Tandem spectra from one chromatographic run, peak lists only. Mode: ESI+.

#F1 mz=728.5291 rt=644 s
strong (>30%): 353.1633 297.0940 280.0892 279.0859 207.1013
medium (5-30%): 392.2956 392.2110 354.1585 337.2769 335.1576 290.1337 261.0710 255.1142 251.0933 239.0942 236.1024 235.0942 184.0772

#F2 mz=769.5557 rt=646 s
strong (>30%): 605.5453 184.0722
medium (5-30%): 769.5555 724.2007 709.4952 707.4902 629.5322 627.5276 561.5118 421.2561 338.9801 307.1297 279.2686 185.1509 177.1621 120.9642 117.0663 110.1054

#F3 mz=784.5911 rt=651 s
strong (>30%): 184.0730
medium (5-30%): 782.5742 722.5641 667.5317 666.4925 600.5144 599.5047 390.3198 338.2669 295.1294 265.2557 249.9021 207.9926 185.0768 175.1491 162.9923 146.9814 138.1056

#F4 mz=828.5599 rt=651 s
strong (>30%): 828.5558 334.1640 184.0751
medium (5-30%): 769.5783 768.5009 649.5095 554.4938 505.3371 465.2951 369.3123 329.0225 217.1331 185.1077 165.1119 164.0022 114.0237 112.9077 98.9694

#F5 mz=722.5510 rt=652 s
strong (>30%): 722.5502 666.5255 392.2037 336.1430 184.0717
medium (5-30%): 549.3008 410.2156 361.2740 340.2930 318.1309 316.1144 308.1527 294.1467 290.1368 246.1454 244.1313 237.1411 203.1769

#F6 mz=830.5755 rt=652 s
strong (>30%): 830.5721 828.5602 184.0716
medium (5-30%): 772.5137 770.5793 770.5352 766.5632 516.7062 442.1959 374.1606 365.2930 335.1700 295.1109 233.0234 216.9149 165.1168 122.0677 89.0581

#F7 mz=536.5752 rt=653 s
strong (>30%): 536.5744
medium (5-30%): 284.2924 282.2768
weak (<5%): 482.5413 400.0285 381.3333 353.1985 309.8564 285.2994 281.2944 268.2620 268.2066 263.8070 207.1103 184.9074 132.1053 130.1204 114.0936

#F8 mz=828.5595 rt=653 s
strong (>30%): 828.5577 334.1660
medium (5-30%): 773.5192 768.5253 712.4685 449.2545 392.1659 374.1570 353.1739 352.1765 337.1259 335.1642 328.1491 295.1195 288.1562 265.1908 166.1005 149.0777

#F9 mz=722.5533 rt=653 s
strong (>30%): 722.5505 361.2706 294.1326 184.0716
medium (5-30%): 719.5674 681.4929 554.3981 334.1281 312.1432 308.1455 290.1397 288.1242 272.1201 248.1209 246.1497 244.1326 231.1214 164.0140

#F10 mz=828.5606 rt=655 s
strong (>30%): 828.5591
medium (5-30%): 825.5939 824.5541 770.5590 448.2404 375.1549 352.1730 335.1674 334.1645 314.1442 296.1226 295.1116 288.1599 277.1051 184.0744 166.0975 124.9975 116.0706

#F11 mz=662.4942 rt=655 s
strong (>30%): 662.4949
medium (5-30%): 660.9537 552.3290 550.3692 521.3951 496.2790 495.2638 421.2892 420.3086 392.9243 336.1645 313.0670 283.2611 175.1071 158.0186 135.0416 109.1045 104.0117

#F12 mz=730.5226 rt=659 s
strong (>30%): 730.5286 672.6311 392.2856 391.2764 353.1504 297.0957 279.0843 239.0928 233.0804 184.0722
medium (5-30%): 477.3218 409.2195 339.2809 313.1534 295.1401 294.1319 279.1544 215.0719

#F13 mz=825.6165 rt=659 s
strong (>30%): 392.1722 374.1567 353.1827 352.1758 335.1754 334.1642 306.1785 295.1148
medium (5-30%): 822.5613 756.5411 467.2561 390.8109 375.1707 356.1474 332.1469 184.0726 183.8765 180.0393

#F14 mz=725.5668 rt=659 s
strong (>30%): 294.1332
medium (5-30%): 723.5486 722.5578 409.2230 391.2865 353.1612 313.1486 312.1435 297.0912 289.1360 279.0894 276.1347 261.0724 251.1008 248.1301 220.1355 101.0728 99.0901

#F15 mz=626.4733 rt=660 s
strong (>30%): 582.4821 182.0790
medium (5-30%): 584.4789 583.4848 419.0193 299.0609 253.0688 216.9172 207.0681 183.0845 181.0510 168.0715 164.9191 162.0495 130.1160 116.1583 87.9771 45.9735

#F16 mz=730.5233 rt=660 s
strong (>30%): 730.5248 297.0958 279.0881 239.0875 184.0757
medium (5-30%): 728.5320 728.4907 478.3316 477.3208 417.2893 391.2830 335.1505 312.1417 294.1326 257.1004 255.0836 251.0984 233.0768

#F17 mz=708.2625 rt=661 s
strong (>30%): 669.2366 668.2403 667.2350
medium (5-30%): 708.2614 686.2538 685.2553 671.2310 670.2367 667.1002 663.4562 649.4520 648.4708 647.4556 608.3954 438.2918 312.0229 292.8219 216.0769

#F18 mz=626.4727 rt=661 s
strong (>30%): 582.4867 182.0784 181.0496
medium (5-30%): 624.1077 584.4807 583.4827 305.2411 284.2924 226.9610 213.0753 195.0632 193.0524 183.0812 163.0786 162.9999 141.0531 99.8793 89.0600

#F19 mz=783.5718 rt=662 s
strong (>30%): 184.0723
medium (5-30%): 781.7888 722.5291 365.9316 362.2841 351.1869 340.2112 333.3637 291.9926 283.2577 271.0795 253.0731 208.8852 207.1334 160.0944 150.9868 91.8676 86.1003

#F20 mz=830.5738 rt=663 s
strong (>30%): 830.5723
medium (5-30%): 828.5557 773.4935 770.5590 468.2557 407.2435 352.1779 337.1275 335.1736 334.1638 298.1384 295.1104 277.1064 272.9281 269.0993 187.0762 184.0701 165.1156

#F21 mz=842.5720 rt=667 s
strong (>30%): 842.5707 166.0980 162.1027
medium (5-30%): 826.2922 790.4947 782.5596 648.5574 647.4542 364.1826 346.1707 322.1286 286.8016 270.9747 243.1108 216.9234 176.0922 145.0808 87.0454

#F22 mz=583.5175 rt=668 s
strong (>30%): 583.5132
medium (5-30%): 537.3555 536.5264 491.1914 464.5128 359.1187 357.2001 321.2836 304.9668 295.9017 282.3132 269.2725 209.1101 190.0682 184.8887 175.0334 164.9217 104.9932

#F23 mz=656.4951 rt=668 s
strong (>30%): 225.0734
medium (5-30%): 656.4894 544.3522 494.5145 477.3290 436.3672 286.9565 264.2918 260.2336 251.1670 226.0903 216.9301 207.0646 198.8692 195.0694 181.0276 151.0771 135.0045

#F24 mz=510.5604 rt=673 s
strong (>30%): 510.5617 508.5828
medium (5-30%): 495.2615 492.5425 492.4034 316.8555 308.7552 299.0901 288.9499 286.3083 283.3099 283.1771 254.2843 233.0202 226.9548 209.0488 147.0097 97.1015

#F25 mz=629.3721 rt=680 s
strong (>30%): 629.3683
medium (5-30%): 559.4889 558.4867 512.4756 506.2306 313.9533 296.9075 283.2572 232.8987 226.9504 190.9224 158.9618 148.0213 147.1880 131.0358 123.0932 118.1247 99.0801

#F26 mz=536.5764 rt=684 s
strong (>30%): 536.5764
medium (5-30%): 299.0635 285.2971 284.2941 282.2752 263.2580 262.2528 167.0521
weak (<5%): 415.0320 284.3430 283.2781 250.2549 190.0143 168.0537 149.0416 135.0070 109.1004 82.0634

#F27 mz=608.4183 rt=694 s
strong (>30%): 608.4227
medium (5-30%): 588.0433 538.6031 358.7682 309.3249 283.2696 233.0190 227.0507 216.9200 206.9016 194.1541 191.1769 177.1568 163.0912 162.0596 148.9370 87.0435 81.0702

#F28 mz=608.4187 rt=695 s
strong (>30%): 608.4209
medium (5-30%): 594.7435 506.2981 492.5446 422.7016 333.0224 310.3116 308.2943 255.2381 255.0822 253.9278 243.9358 216.9221 202.9915 192.1870 176.0659 96.9195 81.0684

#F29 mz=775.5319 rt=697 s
strong (>30%): 775.5310 184.0723
medium (5-30%): 731.4823 631.5142 577.5151 537.7703 484.9990 463.2199 420.7750 342.8685 233.1175 219.0648 205.1071 165.1158 164.0090 121.0311 120.9655 116.0684

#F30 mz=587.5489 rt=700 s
strong (>30%): 587.5490
medium (5-30%): 541.1976 533.8741 530.3719 474.3141 423.0544 418.2536 377.1861 324.2092 306.1211 264.2698 249.9247 242.8573 239.9744 239.2063 137.1289 109.0756 95.0869

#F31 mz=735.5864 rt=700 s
strong (>30%): 521.3990 409.2721 391.2584 184.0737
medium (5-30%): 735.5883 652.5292 651.5203 522.4008 520.5192 410.9416 393.2706 392.2627 391.3222 285.9916 266.9879 234.1147 226.9569 220.7633

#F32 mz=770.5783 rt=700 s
strong (>30%): 381.1581 325.0883 307.0828 267.0822 184.0730 164.0082
medium (5-30%): 437.2176 341.1607 326.0947 285.0963 275.1237 263.0920 261.0724 246.0804 235.1026 226.9511 179.1180 155.1756

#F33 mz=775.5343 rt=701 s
strong (>30%): 775.5339
medium (5-30%): 773.5735 731.4985 663.4043 591.8741 579.6826 385.2787 332.8457 307.0818 268.0904 267.0863 258.9391 221.0804 216.9228 184.0717 120.9652 97.0686 77.9843

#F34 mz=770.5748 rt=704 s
strong (>30%): 437.2173 381.1498 325.0916 307.0817 285.0959 263.0949 184.0722
medium (5-30%): 708.4964 382.1616 339.1434 335.1461 326.0989 289.1563 267.0858 261.0738 233.0809 223.0994 205.0872

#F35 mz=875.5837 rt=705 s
strong (>30%): 875.5891 873.6226 872.6247
medium (5-30%): 871.6026 772.3256 756.5353 749.6889 509.0494 505.6644 447.8959 410.8648 366.1148 327.2227 325.1270 323.1151 184.0682 146.9813 104.0078

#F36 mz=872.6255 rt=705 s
strong (>30%): 872.6269 323.1113 305.0989
medium (5-30%): 870.6278 644.4594 587.5291 408.2258 382.1739 381.1751 380.1763 379.1744 363.1698 362.1621 308.0857 306.9424 258.1590 233.1088 218.7475

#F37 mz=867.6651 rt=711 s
strong (>30%): 436.2299 380.1692 323.1133
medium (5-30%): 864.5413 509.3059 437.2333 397.1872 379.1770 378.1485 369.0868 363.1611 362.1566 342.1250 341.1236 335.1936 324.1154 305.0992 287.0877

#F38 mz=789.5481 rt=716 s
strong (>30%): 789.5460
medium (5-30%): 786.5793 732.5304 725.5295 679.4293 677.4206 625.1171 618.4361 563.3723 529.4001 417.1380 363.8929 351.2035 279.0880 277.0495 235.0968 184.0800 154.1322

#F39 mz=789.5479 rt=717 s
strong (>30%): 789.5469
medium (5-30%): 787.5885 786.5784 785.5499 700.4343 677.5286 677.4289 413.9021 354.1618 280.0916 279.0868 269.1685 249.0673 226.9481 193.1559 180.0663 162.9951 111.1175

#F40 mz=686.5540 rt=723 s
strong (>30%): 241.0695 239.0531 223.0593 195.0656 169.0482
medium (5-30%): 577.3687 316.1465 315.1412 314.1336 313.1289 297.1341 259.0831 243.0725 242.0735 240.0561 221.0415 197.0786 151.0750

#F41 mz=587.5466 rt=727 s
strong (>30%): 587.5457 585.5311
medium (5-30%): 585.4566 545.9130 542.2360 346.2982 328.3442 325.3208 306.2797 299.1310 216.9208 197.0787 192.8486 162.9970 162.0441 157.1373 134.9996 104.0094

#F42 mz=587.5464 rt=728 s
strong (>30%): 587.5447 585.5304
medium (5-30%): 536.2081 468.9486 336.3169 334.3295 327.3286 306.9031 301.0356 250.8832 234.8962 234.1564 226.9514 176.0604 158.9642 147.0145 134.0176 80.9488

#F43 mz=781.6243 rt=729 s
strong (>30%): 353.1578 297.0965 279.0854
medium (5-30%): 663.4808 465.2762 409.2208 389.3068 354.1588 336.1456 335.1396 290.1366 289.2371 261.0755 251.0913 233.0788 207.1013 189.0903 184.0710

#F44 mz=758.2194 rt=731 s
strong (>30%): 355.0674 299.0598 225.0467 184.0710 167.0524
medium (5-30%): 697.4695 503.1038 429.0805 415.0357 359.0253 302.0585 301.0576 300.0636 295.1021 241.0891 239.0956 185.0762 146.9799

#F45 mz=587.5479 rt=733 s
strong (>30%): 587.5425
medium (5-30%): 585.5377 535.3984 382.8581 354.3501 351.3336 337.9340 334.3123 311.3875 253.0732 226.9518 216.9341 190.0215 184.8831 174.9885 158.9669 134.0200 90.9767

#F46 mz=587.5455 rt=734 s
strong (>30%): 587.5468 585.5303
medium (5-30%): 585.2933 351.3327 347.9539 334.3728 334.3019 310.3165 255.0628 248.8845 218.9261 216.9260 208.8962 195.9682 190.0322 163.0021 132.9862 82.9422

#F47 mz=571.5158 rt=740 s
strong (>30%): 571.5156
medium (5-30%): 449.2513 427.1977 359.1418 307.1209 301.1949 282.0548 233.0177 226.9489 209.0348 175.0389 162.0472
weak (<5%): 284.0012 282.3170 276.0807 255.9247 225.8844 221.2270

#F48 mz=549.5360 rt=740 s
strong (>30%): 297.2942 296.2949 294.2791
medium (5-30%): 546.4966 313.3218 311.3087 295.2800 289.1296 281.2975 260.0724 254.2864 234.9546 216.9204 188.0622 162.9950 158.9321 111.1301 111.0463

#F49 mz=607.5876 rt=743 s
strong (>30%): 355.0711 299.0598 285.0091 239.0929 221.0816 167.0555
medium (5-30%): 418.9903 415.0374 374.0886 373.0826 344.9658 310.3040 286.0159 282.0619 268.3021 240.0913 216.9257 149.0436

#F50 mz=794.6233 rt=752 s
strong (>30%): 733.5077 349.1502 348.1440 258.1452 184.0738 181.0499
medium (5-30%): 792.5646 791.5615 672.6212 422.2178 365.9317 350.1514 330.1288 304.1527 197.0900 132.1078 130.1002 98.9833

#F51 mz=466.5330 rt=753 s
strong (>30%): 466.5295
medium (5-30%): 464.5320 456.5486 389.2486 304.0859 279.1344 270.3176 260.9225 246.0114 242.2825 233.0249 222.9837 190.0245 176.0624 135.0023 134.0192 132.9912 113.0008

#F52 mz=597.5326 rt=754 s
strong (>30%): 597.5347
medium (5-30%): 595.6464 591.3846 533.4370 371.2903 341.1800 315.2974 296.3500 294.2798 289.0078 226.9480 208.8899 170.0256 161.0365 158.9611 135.0031 128.1441 96.9235

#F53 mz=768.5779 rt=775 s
strong (>30%): 184.0724
medium (5-30%): 766.5790 707.5115 628.6093 606.5801 586.5930 422.0844 362.9352 344.2338 312.0402 283.8464 276.0867 216.9212 200.9517 185.0808 120.9741 110.0720 109.0752

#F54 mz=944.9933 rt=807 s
strong (>30%): 944.9929 920.4721 793.0399 791.5739 655.5880 602.6236 564.2401 376.1552 362.1993 361.1597 359.1628 358.1664 342.3080 321.2374 282.2849 268.9432 224.1011 139.1097

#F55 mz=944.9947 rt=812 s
strong (>30%): 944.9927 942.5620 938.1790 860.7990 808.5939 796.5760 741.5994 738.9222 720.6266 489.2328 450.6971 377.2122 342.2748 295.8640 216.9193 204.0804 125.1041 120.0807

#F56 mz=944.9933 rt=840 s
strong (>30%): 944.9949 859.6560 849.5502 796.7498 777.6697 734.3630 732.2260 716.7787 703.0871 656.2954 372.2136 315.9752 267.1141 246.0735 235.1280 229.1042 178.9899 140.0702

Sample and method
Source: Homo sapiens
Acquired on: maXis
Preparation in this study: Sputum thawed, extracted with ethyl acetate/methanol or ethanol, diluted in methanol with ampicillin standard; UPLC Kinetex C18 column, 0.1% formic acid water/acetonitrile gradient, Bruker maXis impact qTOF.
Study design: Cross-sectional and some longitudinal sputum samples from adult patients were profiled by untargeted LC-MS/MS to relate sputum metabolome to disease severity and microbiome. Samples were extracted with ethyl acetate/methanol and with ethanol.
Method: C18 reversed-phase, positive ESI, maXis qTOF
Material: sputum
Study: Cross Sectional CF Sputum Samples
